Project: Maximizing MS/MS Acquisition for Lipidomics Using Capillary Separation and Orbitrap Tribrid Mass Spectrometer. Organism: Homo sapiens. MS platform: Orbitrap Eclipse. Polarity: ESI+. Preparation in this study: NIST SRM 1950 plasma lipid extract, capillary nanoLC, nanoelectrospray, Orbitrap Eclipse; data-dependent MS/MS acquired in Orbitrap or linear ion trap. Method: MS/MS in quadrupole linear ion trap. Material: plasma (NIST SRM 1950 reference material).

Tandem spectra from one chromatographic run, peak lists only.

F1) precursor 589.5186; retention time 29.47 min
peak_mz	I(rel)
589.512	100.0
571.618	26.7
347.380	15.0
346.285	14.5
300.276	26.5
299.326	11.5
149.111	7.8
135.132	10.3
121.163	12.1
109.139	8.7
97.093	12.5
71.066	6.4
69.038	7.9
67.039	6.6

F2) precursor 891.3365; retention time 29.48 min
peak_mz	I(rel)
874.291	22.1
859.612	5.2
806.713	10.1
774.438	4.9
752.488	4.6
747.485	4.7
623.347	8.6
534.313	5.5
315.374	5.6
314.709	4.6
314.307	100.0
184.107	7.4
183.806	8.3
97.073	6.3

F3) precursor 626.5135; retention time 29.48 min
peak_mz	I(rel)
327.326	44.4
326.191	30.9
300.948	31.1
297.070	35.1
295.077	37.7
264.278	38.7
262.164	37.7
241.148	40.8
239.029	100.0
227.045	49.9
225.069	67.3
223.069	46.2
222.123	36.9
221.066	76.3

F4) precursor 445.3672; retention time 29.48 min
peak_mz	I(rel)
358.970	79.8
341.055	17.4
204.129	57.0
203.131	100.0
186.058	18.1
185.037	26.6
166.977	11.6
149.000	23.0
140.104	6.9
139.134	20.6
91.012	17.2
72.964	21.6
71.033	15.6
56.942	8.7

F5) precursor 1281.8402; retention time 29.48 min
peak_mz	I(rel)
1137.524	15.7
992.805	14.1
665.832	13.5
652.887	14.0
650.715	23.4
633.545	14.6
631.891	16.1
631.450	31.4
618.645	13.3
273.967	19.5
266.121	17.8
264.933	40.7
264.229	100.0
253.205	21.9

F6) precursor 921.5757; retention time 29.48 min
peak_mz	I(rel)
777.529	4.7
760.497	3.9
744.672	16.6
670.737	2.8
653.545	3.5
620.584	3.2
598.642	3.5
305.946	100.0
206.921	2.7
206.182	4.2
205.864	4.3
184.041	6.9
146.974	5.6
104.034	18.8

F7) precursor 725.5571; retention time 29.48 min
peak_mz	I(rel)
667.546	69.7
666.466	4.2
585.433	5.1
543.520	100.0
542.426	9.3
467.312	3.2
453.456	4.1
363.386	6.6
337.277	17.1
335.338	3.4
184.086	5.7
146.874	6.4
86.037	10.1
85.039	3.3

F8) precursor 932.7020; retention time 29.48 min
peak_mz	I(rel)
932.709	52.2
914.571	23.6
741.139	20.1
664.482	19.2
617.499	25.1
590.616	100.0
572.707	17.4
520.185	21.9
305.945	42.1
268.286	29.4
264.167	92.2
250.183	62.1
184.130	60.0
103.972	20.3

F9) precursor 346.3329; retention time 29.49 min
peak_mz	I(rel)
135.100	79.1
121.068	76.4
109.034	37.2
107.106	39.8
99.091	41.6
95.101	74.7
93.043	41.4
83.108	100.0
81.053	82.6
71.009	36.1
69.077	73.8
67.006	73.8
56.955	97.0
55.014	39.2

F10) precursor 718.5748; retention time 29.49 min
peak_mz	I(rel)
578.604	8.9
573.554	2.1
184.964	17.5
184.053	100.0
124.965	2.4
86.044	5.5

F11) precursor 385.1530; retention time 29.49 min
peak_mz	I(rel)
369.178	12.9
301.031	22.4
241.001	34.7
239.054	19.3
227.003	100.0
225.899	19.2
225.004	56.0
223.140	29.5
220.945	18.8
167.027	18.5
151.065	13.2
149.046	24.9
91.058	18.3
72.988	19.9

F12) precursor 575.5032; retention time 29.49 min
peak_mz	I(rel)
263.229	34.4
239.212	30.1
137.123	28.5
123.059	31.8
121.094	29.1
109.140	53.7
97.061	32.0
95.045	100.0
85.041	30.6
83.037	48.1
81.059	83.1
70.969	31.6
69.076	24.9
66.979	43.5

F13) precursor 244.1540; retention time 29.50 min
peak_mz	I(rel)
226.069	7.9
215.856	13.8
214.011	3.5
180.119	4.5
160.001	17.4
157.922	5.3
129.952	6.2
114.048	4.3
112.021	9.6
102.943	3.4
83.094	100.0
72.996	27.5
69.035	4.2
56.950	6.3

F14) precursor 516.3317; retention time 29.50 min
peak_mz	I(rel)
498.342	10.1
479.976	3.8
460.221	5.7
415.067	4.1
404.236	7.7
355.260	24.9
327.241	19.2
317.019	3.8
268.979	4.9
155.195	5.8
127.152	9.0
119.134	27.1
102.121	100.0
56.989	6.9

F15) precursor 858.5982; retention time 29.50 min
peak_mz	I(rel)
799.695	35.1
675.577	100.0
654.072	8.2
653.586	12.2
575.525	6.6
504.394	4.7
490.344	3.3
284.083	5.0
281.890	3.7
184.961	4.9
184.085	99.7
146.905	27.8
124.974	3.8
104.136	7.0

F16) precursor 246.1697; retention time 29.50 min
peak_mz	I(rel)
230.946	17.0
218.068	30.8
211.204	17.5
204.137	24.3
162.986	21.5
161.972	74.1
131.964	28.1
110.958	33.0
109.087	19.1
97.066	39.0
84.063	20.0
70.888	19.9
69.016	100.0
54.907	38.9

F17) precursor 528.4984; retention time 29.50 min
peak_mz	I(rel)
510.600	4.9
510.106	3.3
475.408	3.7
472.408	2.7
469.459	6.3
283.125	5.4
184.092	27.0
125.104	3.7
104.096	29.1
102.129	100.0
89.116	4.2
86.085	5.1
82.999	2.7
73.909	3.3

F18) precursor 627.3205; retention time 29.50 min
peak_mz	I(rel)
545.303	100.0
463.111	21.5
407.086	39.9
341.324	92.5
339.053	31.8
325.105	19.8
239.078	26.5
227.074	18.1
223.121	19.4
159.059	51.7
133.105	20.1
93.074	19.6
91.014	26.5
81.107	48.1

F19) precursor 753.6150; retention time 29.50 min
peak_mz	I(rel)
570.584	6.8
186.022	12.1
185.032	27.1
184.079	100.0
86.069	3.9

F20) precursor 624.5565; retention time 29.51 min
peak_mz	I(rel)
624.561	100.0
589.561	56.5
369.127	21.8
339.269	53.8
325.250	48.1
299.097	30.8
294.997	56.8
239.094	84.3
227.027	10.0
225.031	56.3
221.104	52.9
167.039	14.0
148.983	22.1
73.104	6.9

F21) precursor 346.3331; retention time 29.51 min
peak_mz	I(rel)
135.052	40.6
121.027	59.3
111.035	42.0
98.089	51.6
97.121	72.9
94.978	59.9
84.097	47.4
83.104	100.0
80.999	64.6
73.049	39.6
72.047	39.9
69.096	69.9
67.049	59.1
56.955	84.1

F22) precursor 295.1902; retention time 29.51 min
peak_mz	I(rel)
226.966	14.4
224.996	100.0
221.091	2.9
91.006	21.9
73.071	20.8
57.000	6.7

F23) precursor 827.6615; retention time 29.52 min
peak_mz	I(rel)
768.678	10.1
644.617	20.4
186.004	6.9
185.116	23.1
184.062	100.0
124.913	2.3
86.095	5.5

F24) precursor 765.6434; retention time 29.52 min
peak_mz	I(rel)
706.668	20.7
641.520	48.0
619.666	19.6
576.579	35.3
468.424	28.6
467.299	17.7
265.306	18.0
264.319	49.5
186.005	24.4
185.033	28.7
184.197	100.0
146.981	28.0
109.009	15.6
102.075	28.4

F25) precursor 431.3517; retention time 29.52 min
peak_mz	I(rel)
360.961	40.4
206.898	11.3
203.169	10.0
193.146	11.4
167.025	67.5
166.045	13.4
165.085	100.0
151.048	18.0
95.097	10.0
91.037	9.9
83.019	11.6
71.029	18.2
69.013	10.4
57.073	18.4

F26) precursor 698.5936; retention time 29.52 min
peak_mz	I(rel)
698.595	25.3
551.595	39.7
439.315	27.5
425.242	39.9
411.185	22.8
369.106	37.0
299.074	51.9
295.304	23.9
295.001	30.1
239.064	100.0
224.975	58.3
221.111	60.6
167.026	23.7
149.054	27.7

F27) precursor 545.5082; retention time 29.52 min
peak_mz	I(rel)
463.123	79.6
337.049	46.3
255.015	50.1
191.212	41.6
184.230	76.9
183.909	100.0
159.199	53.2
149.102	45.9
123.099	44.5
121.122	59.4
109.114	88.4
104.115	98.3
95.072	86.0
81.019	61.1

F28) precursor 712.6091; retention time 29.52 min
peak_mz	I(rel)
653.461	3.2
610.654	8.0
571.617	100.0
537.462	20.4
529.383	3.6
507.954	3.6
467.335	4.3
453.385	23.3
439.426	25.7
425.291	5.0
184.105	9.0
123.036	5.8
83.110	5.4
80.988	3.4

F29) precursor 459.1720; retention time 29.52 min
peak_mz	I(rel)
383.339	100.0
300.015	44.0
296.055	27.9
240.091	56.8
239.117	52.3
226.227	30.9
225.861	57.3
225.011	74.3
222.159	53.3
221.070	35.1
167.026	59.4
158.991	88.6
149.034	64.2
73.011	31.5

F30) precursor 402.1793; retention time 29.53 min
peak_mz	I(rel)
300.036	48.3
296.113	90.0
295.175	37.4
240.029	66.1
239.124	53.6
226.010	97.1
225.003	100.0
222.019	49.9
221.011	47.8
167.084	19.3
148.993	22.3
100.121	21.9
98.998	53.2
73.007	21.4

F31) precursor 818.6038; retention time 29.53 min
peak_mz	I(rel)
759.554	21.4
635.564	15.2
613.660	2.5
184.014	100.0
146.946	4.1
86.120	5.6

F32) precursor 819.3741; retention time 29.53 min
peak_mz	I(rel)
802.418	17.3
761.020	2.5
760.583	36.3
759.566	3.1
636.615	36.6
614.650	7.5
355.210	4.6
342.823	3.9
342.298	66.7
185.003	17.4
184.044	100.0
124.978	2.8
104.095	2.8
73.033	3.5

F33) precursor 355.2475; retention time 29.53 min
peak_mz	I(rel)
285.117	100.0
277.173	9.8
269.063	9.4
268.730	8.6
267.133	18.2
249.093	19.8
165.077	7.0
111.122	5.9
109.056	7.1
95.053	5.5
90.995	69.1
85.009	8.0
73.026	74.2
57.049	22.6

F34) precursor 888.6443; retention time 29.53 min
peak_mz	I(rel)
829.670	41.8
706.188	4.2
705.643	100.0
683.656	22.5
604.378	2.6
545.216	2.9
268.062	2.5
184.091	10.2
146.927	29.2
95.084	2.5
86.073	11.6

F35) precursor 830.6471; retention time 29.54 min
peak_mz	I(rel)
771.532	8.0
647.556	19.5
185.106	11.8
184.140	100.0
147.013	5.0
124.961	2.7
86.045	7.2

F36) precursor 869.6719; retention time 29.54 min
peak_mz	I(rel)
186.009	20.7
185.034	31.3
184.051	100.0

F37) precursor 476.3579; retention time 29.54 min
peak_mz	I(rel)
381.301	21.5
369.141	67.7
355.083	13.9
313.040	15.9
299.044	85.4
295.087	78.4
281.108	18.7
239.076	100.0
226.993	17.3
225.052	92.6
221.132	85.7
166.983	44.6
148.968	55.3
73.035	13.7

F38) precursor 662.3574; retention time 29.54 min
peak_mz	I(rel)
628.388	3.1
607.476	44.3
551.413	81.9
495.348	100.0
439.236	17.5
383.196	2.2

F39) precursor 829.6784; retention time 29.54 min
peak_mz	I(rel)
772.591	5.1
648.575	13.3
185.040	4.6
184.052	100.0
147.007	2.9
86.013	6.1

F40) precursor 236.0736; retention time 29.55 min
peak_mz	I(rel)
219.058	100.0
218.159	9.0
180.177	28.9
179.139	7.9
140.951	63.1
135.079	7.8
104.999	12.5
103.982	14.2
101.983	8.9
95.035	45.5
77.008	7.7
57.934	8.2
56.990	45.2
55.943	13.2

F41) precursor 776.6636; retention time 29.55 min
peak_mz	I(rel)
717.549	10.4
652.659	4.0
593.571	14.8
592.624	3.1
571.621	6.0
385.363	2.2
187.035	2.3
186.090	20.6
185.086	29.9
184.100	100.0
146.977	9.8
85.987	7.5

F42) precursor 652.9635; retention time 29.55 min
peak_mz	I(rel)
637.356	18.0
594.002	8.3
586.054	17.1
581.442	32.3
553.895	100.0
526.811	13.8
511.990	39.2
484.854	25.4
469.826	44.3
469.233	8.1
468.770	9.9
427.755	26.0
384.825	15.1
355.095	13.0

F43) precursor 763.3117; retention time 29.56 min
peak_mz	I(rel)
639.695	4.2
286.347	6.6
186.048	12.9
185.087	24.0
184.063	100.0
86.074	2.3

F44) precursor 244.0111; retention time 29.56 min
peak_mz	I(rel)
231.846	3.1
226.141	6.2
216.069	8.4
188.000	5.8
169.971	5.4
159.918	25.3
158.010	5.1
113.977	6.1
112.014	4.7
84.991	4.2
83.086	100.0
72.974	21.8
68.966	3.7
54.991	70.7

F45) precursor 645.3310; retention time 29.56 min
peak_mz	I(rel)
629.541	55.1
629.210	44.9
591.584	31.7
591.247	31.4
547.267	86.2
535.359	100.0
491.284	15.8
465.217	15.9
409.229	48.0
408.114	17.4
341.166	25.3
325.166	15.3
184.084	19.3
159.132	28.4

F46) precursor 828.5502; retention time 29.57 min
peak_mz	I(rel)
769.619	24.9
646.415	2.7
645.637	68.9
623.546	8.8
186.077	11.3
185.020	20.2
184.064	100.0
146.913	7.6

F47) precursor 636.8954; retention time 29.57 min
peak_mz	I(rel)
601.533	63.4
554.929	8.2
512.941	12.5
511.726	7.6
484.731	10.1
470.746	17.4
442.857	10.9
384.681	8.1
356.682	7.4
341.333	13.5
339.320	100.0
337.239	77.6
109.114	11.9
95.041	9.0

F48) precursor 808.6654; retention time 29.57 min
peak_mz	I(rel)
750.652	16.4
626.587	26.8
625.610	2.7
604.579	5.9
185.018	13.7
184.039	100.0
146.961	8.6
86.107	8.4

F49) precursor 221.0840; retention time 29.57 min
peak_mz	I(rel)
209.037	11.9
177.151	6.8
149.081	100.0
121.141	6.1
109.056	4.0
107.063	3.8
95.054	3.2
93.018	9.5
91.014	28.8
75.072	12.7
73.969	3.7
73.022	33.7
69.084	5.8
57.005	5.1

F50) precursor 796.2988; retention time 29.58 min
peak_mz	I(rel)
737.650	63.8
736.649	4.2
613.668	67.4
612.630	8.1
591.650	3.1
185.044	2.7
184.096	100.0
146.997	5.8

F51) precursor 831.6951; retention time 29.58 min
peak_mz	I(rel)
774.643	45.8
650.662	100.0
649.632	3.4
628.600	4.0
185.078	7.0
184.026	40.7
146.965	9.6
86.060	11.1

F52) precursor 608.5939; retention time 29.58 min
peak_mz	I(rel)
573.529	20.9
552.325	47.4
496.826	6.3
496.253	100.0
495.186	27.6
440.221	29.2
439.159	13.0
348.413	12.1
347.325	8.1
346.274	5.4
337.282	5.7
302.283	7.4
301.209	7.6
300.262	12.1

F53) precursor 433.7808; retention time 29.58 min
peak_mz	I(rel)
385.021	8.2
334.729	31.8
285.176	4.7
284.826	5.2
284.256	12.9
234.023	11.9
212.825	10.5
210.937	29.7
202.093	23.3
185.004	6.3
184.004	9.6
123.073	17.6
102.089	17.1
98.939	100.0

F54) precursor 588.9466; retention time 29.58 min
peak_mz	I(rel)
570.399	15.5
483.044	17.6
456.090	15.8
455.749	27.1
440.888	67.7
413.987	17.4
399.222	13.5
398.751	78.8
372.079	14.4
371.655	58.5
356.675	100.0
355.808	15.2
346.222	28.7
299.271	47.8

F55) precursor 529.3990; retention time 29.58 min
peak_mz	I(rel)
511.783	2.3
511.391	19.5
346.388	3.5
184.046	100.0
104.121	73.7
102.113	5.5
86.086	5.3

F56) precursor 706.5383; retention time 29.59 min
peak_mz	I(rel)
635.057	2.5
202.125	2.1
186.021	6.8
185.012	14.5
184.071	100.0
86.050	2.7

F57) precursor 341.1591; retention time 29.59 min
peak_mz	I(rel)
325.079	17.1
269.051	2.7
109.089	2.2
99.001	100.0
97.036	3.2
94.993	2.7
91.078	46.3
81.009	4.2
72.984	50.9
70.989	3.1
58.007	2.0
56.986	5.7

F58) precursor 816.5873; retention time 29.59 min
peak_mz	I(rel)
757.575	14.0
633.573	7.1
185.978	9.4
185.138	18.9
184.116	100.0
146.976	3.5

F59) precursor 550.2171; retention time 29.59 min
peak_mz	I(rel)
510.901	29.7
497.289	97.9
468.832	68.7
441.184	49.1
426.721	100.0
301.193	25.8
241.083	46.9
239.925	58.6
238.988	46.0
226.955	26.0
225.995	28.3
225.040	37.9
223.106	52.4
222.071	47.4

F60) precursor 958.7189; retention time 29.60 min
peak_mz	I(rel)
940.763	6.9
774.579	3.6
763.909	3.0
616.672	34.1
600.581	3.4
598.764	5.2
586.554	2.9
558.869	3.1
280.116	2.9
264.135	8.0
262.283	100.0
250.243	11.1
184.140	20.1
86.004	5.6

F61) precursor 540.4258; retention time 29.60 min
peak_mz	I(rel)
507.325	6.2
476.922	5.3
366.278	5.5
340.376	100.0
335.252	9.0
334.821	5.7
301.028	7.9
285.110	11.1
283.208	10.4
202.192	8.5
183.985	7.1
123.164	27.7
89.080	8.0
85.094	6.3

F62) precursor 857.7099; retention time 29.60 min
peak_mz	I(rel)
798.544	17.0
752.573	4.5
674.575	35.2
673.440	5.3
652.670	5.3
473.475	8.4
472.321	5.2
386.308	10.0
385.169	10.2
185.069	3.8
184.069	100.0
146.960	8.1
93.071	4.3
86.105	14.0

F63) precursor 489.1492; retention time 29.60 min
peak_mz	I(rel)
471.363	22.0
419.036	75.3
411.261	69.8
410.814	24.7
407.156	19.9
377.180	45.8
328.351	30.0
327.047	18.2
289.104	16.1
123.084	55.4
119.031	18.6
105.001	100.0
73.020	19.6
71.009	17.9

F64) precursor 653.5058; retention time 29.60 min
peak_mz	I(rel)
635.568	3.3
598.286	2.5
597.475	87.5
542.169	3.7
541.435	100.0
485.380	16.3
408.354	3.7
356.177	2.6
355.294	2.8
119.034	3.2
82.941	2.1
67.045	2.2

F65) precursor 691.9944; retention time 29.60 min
peak_mz	I(rel)
633.021	31.3
582.926	31.2
550.938	100.0
523.737	32.0
509.688	20.8
509.020	32.5
481.749	28.3
467.138	15.9
466.784	27.9
424.993	27.0
424.674	15.4
398.252	15.0
397.741	15.4
382.780	22.3

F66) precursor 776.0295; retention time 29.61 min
peak_mz	I(rel)
718.216	9.9
608.038	17.4
580.921	25.0
544.864	25.8
516.868	16.5
512.939	37.8
511.891	11.3
485.919	12.5
470.953	18.4
428.722	11.2
386.762	20.0
186.079	34.8
185.048	43.8
184.096	100.0

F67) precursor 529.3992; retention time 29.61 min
peak_mz	I(rel)
512.436	32.1
426.378	3.6
369.379	19.3
355.197	4.2
347.176	4.0
285.168	3.7
184.989	32.4
184.040	100.0
127.154	4.7
105.133	20.8
104.130	68.5
103.076	3.9
87.081	3.9
86.037	5.7

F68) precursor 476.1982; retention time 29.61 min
peak_mz	I(rel)
371.885	49.2
299.890	30.9
298.091	48.0
297.111	40.3
241.949	38.4
241.190	40.9
240.063	46.5
227.047	39.4
226.109	27.8
225.081	35.1
222.061	39.5
221.062	34.4
149.057	34.2
142.100	100.0

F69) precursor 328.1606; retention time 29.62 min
peak_mz	I(rel)
239.098	100.0
233.954	7.5
233.082	9.6
229.073	4.9
227.020	5.5
225.087	25.7
221.057	61.7
122.898	5.1
99.053	14.0
95.059	7.6
90.933	6.1
72.963	6.9
71.021	4.9
56.953	6.6

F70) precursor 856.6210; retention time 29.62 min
peak_mz	I(rel)
797.500	30.3
673.539	100.0
651.426	9.5
472.322	21.4
385.261	83.4
284.005	9.2
184.051	98.4
146.902	15.1
145.091	5.6
131.065	5.6
95.024	8.7
91.003	9.1
86.046	20.0
81.106	10.3

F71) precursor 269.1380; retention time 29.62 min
peak_mz	I(rel)
252.184	4.2
227.971	8.3
158.001	23.4
124.104	4.7
118.976	4.3
100.095	58.4
99.085	100.0
97.029	5.3
95.037	7.1
88.071	5.1
85.030	4.9
71.078	18.0
68.976	7.0
56.983	29.3

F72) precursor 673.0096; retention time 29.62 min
peak_mz	I(rel)
638.604	15.5
614.979	28.4
550.057	77.4
522.918	44.8
507.963	87.2
502.008	16.5
467.161	16.6
466.042	65.0
438.813	38.7
423.775	54.1
396.724	34.2
382.892	16.6
381.711	100.0
355.138	22.4

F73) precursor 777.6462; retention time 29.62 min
peak_mz	I(rel)
718.583	10.7
718.021	3.2
594.590	11.4
593.449	3.6
512.858	4.4
470.859	3.0
385.232	3.3
187.093	9.1
186.074	41.5
185.021	49.1
184.049	100.0
147.019	7.1
86.945	3.0
86.083	7.9

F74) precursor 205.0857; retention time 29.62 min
peak_mz	I(rel)
188.242	43.8
177.979	100.0
165.021	75.5
164.162	47.9
150.077	85.0
149.013	52.4
135.975	53.6
132.843	47.5
123.948	69.4
121.093	52.2
118.962	95.2
106.899	66.4
85.937	45.1
70.993	42.2

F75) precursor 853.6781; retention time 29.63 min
peak_mz	I(rel)
186.989	2.5
186.048	18.8
185.102	32.3
184.066	100.0
124.994	2.1

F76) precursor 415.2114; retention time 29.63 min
peak_mz	I(rel)
346.018	12.9
345.260	2.4
215.987	2.6
202.140	3.3
151.101	2.4
135.045	4.6
129.060	3.6
122.982	2.2
120.051	63.3
119.001	100.0
111.083	3.6
98.991	2.5
90.994	3.0
72.902	3.4

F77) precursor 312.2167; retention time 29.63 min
peak_mz	I(rel)
267.140	18.3
249.127	30.5
240.064	100.0
239.092	39.6
227.082	11.8
226.102	33.2
224.959	38.1
222.170	73.5
221.069	48.5
165.062	15.9
149.040	23.3
91.094	15.5
72.965	26.9
56.977	61.5

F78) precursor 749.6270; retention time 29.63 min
peak_mz	I(rel)
625.596	11.8
603.604	2.3
185.032	17.4
183.976	100.0
146.894	4.6
86.120	2.2

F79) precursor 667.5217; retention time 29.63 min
peak_mz	I(rel)
611.420	100.0
555.420	66.0
543.590	10.0
499.320	7.8
485.292	4.5
111.105	6.9
109.150	3.9
97.068	19.1
95.098	4.0
85.085	7.2
83.022	20.7
81.001	5.4
70.973	6.3
69.014	14.0

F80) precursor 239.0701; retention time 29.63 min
peak_mz	I(rel)
239.067	100.0
221.073	79.7
197.087	5.8
193.179	6.5
183.109	8.7
163.058	6.9
133.081	7.9
123.048	12.6
109.007	6.1
105.042	12.2
91.091	42.4
72.990	18.3
68.955	6.2
56.939	8.1

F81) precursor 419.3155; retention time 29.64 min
peak_mz	I(rel)
403.280	17.5
392.066	18.4
365.112	17.4
172.155	95.2
171.196	100.0
150.945	20.5
150.066	44.2
148.980	46.4
109.007	24.5
85.030	33.2
82.991	13.6
80.961	18.9
70.962	69.9
57.003	43.7

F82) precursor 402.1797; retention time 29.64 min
peak_mz	I(rel)
298.104	100.0
242.027	29.1
241.050	31.9
239.961	36.6
228.028	73.8
227.029	88.5
225.853	35.0
223.163	36.5
149.019	76.6
143.000	32.2
123.130	29.7
85.012	28.6
71.075	57.2
56.966	38.6

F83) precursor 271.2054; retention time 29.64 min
peak_mz	I(rel)
253.139	33.7
228.945	49.7
186.963	26.1
158.941	33.7
147.061	33.8
142.016	100.0
108.993	43.5
97.099	27.2
94.986	38.0
88.070	59.0
70.951	29.7
69.034	31.9
56.901	53.8
55.033	27.0

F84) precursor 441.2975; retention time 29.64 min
peak_mz	I(rel)
385.162	20.9
381.277	17.4
352.038	25.2
329.117	13.9
327.950	5.3
315.235	7.7
265.147	9.7
181.125	6.5
158.961	13.3
99.044	100.0
83.101	6.3
81.046	6.5
71.001	6.0
56.959	8.4

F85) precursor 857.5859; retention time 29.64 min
peak_mz	I(rel)
798.607	20.6
674.537	39.6
673.497	10.2
652.551	5.9
542.327	6.6
528.549	6.0
472.196	7.8
386.313	12.1
385.265	16.1
184.968	9.8
184.049	100.0
146.925	9.0
91.062	5.7
86.056	14.6

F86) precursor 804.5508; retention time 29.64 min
peak_mz	I(rel)
745.504	34.9
663.544	2.7
621.536	100.0
599.560	10.6
551.329	3.8
495.186	4.2
420.284	5.6
385.321	19.9
313.340	3.8
185.024	11.2
184.026	80.0
147.031	19.3
95.115	3.1
86.054	13.0

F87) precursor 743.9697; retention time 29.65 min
peak_mz	I(rel)
743.973	11.2
620.877	39.5
538.900	49.5
511.847	30.0
496.916	19.2
469.779	13.9
454.781	12.9
441.783	8.4
412.789	16.7
357.076	8.4
354.852	11.0
337.353	8.2
185.106	15.4
184.033	100.0

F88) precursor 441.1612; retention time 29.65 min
peak_mz	I(rel)
385.184	23.4
384.254	8.9
381.170	22.7
370.869	6.7
356.977	8.2
352.107	32.4
265.241	9.9
181.038	10.7
159.039	21.9
153.001	9.0
109.123	8.4
99.016	100.0
95.091	7.8
81.032	7.4

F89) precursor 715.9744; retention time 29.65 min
peak_mz	I(rel)
606.011	40.9
592.124	18.5
579.003	80.5
564.832	26.7
563.911	30.3
542.969	57.4
514.715	32.4
510.860	100.0
483.968	29.9
468.833	92.6
441.877	34.7
426.834	83.2
384.794	74.3
356.663	61.4

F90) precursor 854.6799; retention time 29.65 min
peak_mz	I(rel)
795.628	3.6
672.015	2.4
671.569	8.7
187.051	7.4
186.036	28.8
185.067	34.1
184.052	100.0
125.052	3.1
86.981	2.6
86.070	8.5

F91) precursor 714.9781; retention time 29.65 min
peak_mz	I(rel)
605.057	90.9
577.959	61.4
562.983	25.0
541.892	42.3
513.972	25.3
510.171	20.3
509.819	100.0
482.703	45.0
467.799	79.4
425.906	51.6
425.492	35.2
424.669	25.7
383.773	62.1
355.681	38.9
